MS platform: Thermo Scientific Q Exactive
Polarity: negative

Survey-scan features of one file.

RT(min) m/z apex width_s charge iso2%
15.32 98.975 1.2e5 8 - -
15.32 180.932 1.2e5 6 - -
15.32 118.041 9.4e4 44 - -
15.32 262.877 8.9e4 9 - -
15.32 262.955 8.2e4 3 - -
15.32 224.015 7.9e4 4 - -
15.32 93.046 6.1e4 4 - -
15.32 141.079 5.3e4 2 - -
15.32 72.009 5.1e4 5 - -
15.33 141.966 2.4e5 7 - -
15.33 330.988 6.1e4 3 - -
15.33 149.024 5.1e4 4 - -
15.33 556.943 5.0e4 5 - -
15.33 474.940 4.7e4 5 - -
15.34 196.994 4.1e5 6 - -
15.34 141.966 2.4e5 5 - -
15.34 219.175 5.4e4 7 - -
15.34 130.060 5.4e4 6 - -
15.34 412.966 4.3e4 5 - -
15.35 149.944 1.9e5 10 - -
15.35 305.195 1.2e5 8 - -
15.35 82.003 8.4e4 6 - -
15.35 244.993 7.0e4 5 - -
15.35 451.983 6.2e4 8 - -
15.35 197.993 5.8e4 4 - -
15.35 287.977 4.4e4 5 - -
15.35 138.987 4.3e4 7 - -
15.35 389.290 4.3e4 5 - -
15.35 300.009 4.2e4 11 - -
15.36 147.946 4.5e5 29 - -
15.36 89.024 3.2e5 11 - -
15.36 103.956 1.2e5 19 - -
15.36 146.024 1.1e5 9 - -
15.36 263.149 5.8e4 6 - -
15.36 101.010 4.7e4 13 - -
15.37 224.165 4.0e5 8 1 -
15.37 154.947 2.7e5 12 - -
15.37 146.908 1.6e5 9 - -
15.37 232.979 1.3e5 9 - -
15.37 105.955 8.2e4 4 - -
15.37 137.036 5.6e4 13 - -
15.37 232.924 4.9e4 7 - -
15.37 178.983 4.4e4 6 - -
15.37 140.839 4.1e4 12 - -
15.38 352.945 2.2e5 19 - -
15.38 235.953 2.1e5 8 - -
15.38 242.994 1.5e5 4 - -
15.38 278.000 1.5e5 6 - -
15.38 104.035 1.5e5 7 - -
15.38 313.930 1.3e5 3 - -
15.38 199.170 1.2e5 40 - -
15.38 158.988 9.2e4 42 - -
15.38 313.171 8.3e4 14 - -
15.38 355.977 6.9e4 3 - -
15.38 132.923 6.9e4 12 - -
15.38 262.955 6.9e4 16 - -
15.38 173.957 5.3e4 5 - -
15.38 622.915 5.1e4 4 - -
15.38 256.961 4.4e4 2 - -
15.38 540.912 4.3e4 8 - -
15.39 140.997 2.5e5 6 - -
15.39 260.998 2.1e5 29 - -
15.39 101.060 1.9e5 28 - -
15.39 258.986 1.8e5 17 - -
15.39 148.969 1.1e5 6 - -
15.39 135.045 9.7e4 11 - -
15.39 188.939 7.8e4 37 - -
15.39 344.958 6.7e4 10 - -
15.39 392.937 5.6e4 7 - -
15.39 426.960 4.5e4 11 - -
15.39 162.939 4.4e4 7 - -
15.40 270.942 1.7e5 40 - -
15.40 141.041 1.5e5 5 - -
15.40 76.970 1.5e5 5 - -
15.40 98.975 1.2e5 4 - -
15.40 239.039 1.0e5 6 - -
15.40 293.999 6.8e4 9 - -
15.40 147.962 6.1e4 6 - -
15.40 352.006 5.3e4 26 - -
15.40 141.124 5.1e4 5 - -
15.40 154.940 4.7e4 18 - -
15.40 141.051 4.2e4 10 - -
15.40 283.023 4.2e4 14 - -
15.40 246.857 4.1e4 7 - -
15.40 101.981 3.1e5 7 - -
15.40 338.998 7.3e4 10 - -
15.40 109.040 6.8e4 9 - -
15.40 126.859 6.1e4 14 - -
15.40 196.025 4.6e4 5 - -
15.41 73.029 3.7e5 5 - -
15.41 299.006 3.6e5 40 - -
15.41 148.906 6.6e4 9 - -
15.41 136.052 4.8e4 6 - -
15.42 89.024 3.7e5 4 - -
15.42 104.035 1.3e5 7 - -
15.42 147.022 7.3e4 5 - -
15.42 131.090 6.1e4 63 - -
15.43 222.914 2.0e5 3 - -
15.43 135.971 9.8e4 7 - -
15.43 98.975 9.2e4 11 - -
15.43 155.065 8.9e4 7 - -
15.43 135.045 8.7e4 3 - -
15.43 115.920 8.7e4 14 - -
15.43 304.854 7.4e4 2 - -
15.43 180.932 6.7e4 2 - -
15.43 254.961 5.3e4 24 - -
15.44 117.928 2.5e5 11 - -
15.44 96.976 1.7e5 60 - -
15.44 106.041 8.0e4 27 - -
15.44 237.952 5.0e4 3 - -
15.44 119.976 4.7e4 7 - -
15.44 150.921 4.3e4 8 - -
15.45 99.926 1.7e5 9 - -
15.45 160.935 9.6e4 6 - -
15.45 203.868 8.1e4 59 - -
15.45 118.927 7.5e4 9 - -
15.45 171.957 7.3e4 53 - -
15.45 159.939 7.1e4 9 - -
15.45 181.088 5.4e4 11 - -
15.45 156.944 4.9e4 5 - -
15.45 96.009 4.2e4 21 - -
15.45 155.027 4.2e4 14 - -
15.48 144.045 4.5e4 5 - -
15.48 227.201 4.2e4 36 - -
15.49 85.999 2.0e5 9 - -
15.49 162.960 1.1e5 36 - -
15.49 115.939 7.0e4 112 - -
15.50 116.972 1.4e5 16 - -
15.50 256.995 1.0e5 86 - -
15.50 310.935 9.0e4 49 - -
15.50 98.974 8.6e4 10 - -
15.51 127.897 2.9e5 72 - -
15.51 283.264 8.3e4 51 - -
15.51 205.867 5.9e4 62 - -
15.51 126.951 5.3e4 12 - -
15.52 135.045 8.6e4 6 - -
15.52 103.022 4.7e4 27 - -
15.53 114.896 4.1e4 15 - -
15.54 115.040 2.5e5 20 - -
15.54 142.073 7.0e4 4 - -
15.54 155.065 6.4e4 3 - -
15.55 223.125 1.0e5 9 - -
15.55 137.024 5.4e4 28 - -
15.57 140.998 1.2e5 12 - -
15.58 100.985 1.5e5 31 - -
15.59 134.973 6.0e4 26 - -
15.61 365.051 1.2e5 61 1 -
15.61 99.037 6.6e4 9 - -
15.61 458.909 4.8e4 10 - -
15.61 126.950 4.5e4 9 - -
15.61 114.975 4.4e4 13 - -
15.63 186.103 1.2e5 46 - -
15.63 105.955 4.9e4 2 - -
15.64 255.233 1.7e5 64 - -
15.65 144.975 8.7e4 33 - -
15.65 155.065 6.2e4 5 - -
15.65 141.037 4.4e4 4 - -
15.66 76.970 1.8e5 58 - -
15.68 135.045 8.5e4 9 - -
15.69 155.065 7.0e4 5 - -
15.69 376.906 5.4e4 31 - -
15.70 188.905 6.4e4 46 - -
15.70 99.038 4.1e4 5 - -
15.70 334.896 4.1e4 30 - -
15.71 130.060 4.1e4 7 - -
15.72 143.991 2.8e5 2 - -
15.73 140.964 3.8e5 2 - -
15.74 104.035 9.8e4 10 - -
15.74 135.045 7.9e4 4 - -
15.75 228.931 7.6e4 47 - -
15.75 147.022 5.8e4 15 - -
15.77 141.069 3.8e5 3 - -
15.79 143.991 2.6e5 8 - -
15.81 104.035 7.5e4 6 - -
15.81 367.046 4.7e4 53 - -
15.82 147.022 6.2e4 8 - -
15.82 114.975 4.2e4 6 - -
15.83 155.065 6.8e4 6 - -
15.84 146.908 1.3e5 10 - -
15.84 145.970 7.2e4 54 - -
15.84 114.019 4.5e4 204 - -
15.86 211.882 5.8e4 39 - -
15.86 294.903 5.1e4 46 - -
15.87 105.955 4.3e4 6 - -
15.88 143.991 2.5e5 55 - -
15.88 155.065 5.9e4 6 - -
15.92 104.035 7.5e4 10 - -
15.96 281.107 6.1e4 15 - -
15.96 146.909 5.1e4 24 - -
15.96 263.097 4.6e4 16 - -
15.96 154.940 4.1e4 13 - -
15.98 105.955 4.4e4 14 - -
16.04 155.065 6.0e4 9 - -
16.05 131.035 5.7e4 103 - -
16.06 140.964 4.5e5 4 - -
16.07 147.023 6.0e4 3 - -
16.09 140.963 6.4e4 3 - -
16.11 217.835 1.8e5 60 - -
16.11 147.022 5.9e4 12 - -
16.12 271.998 1.2e5 99 1 -
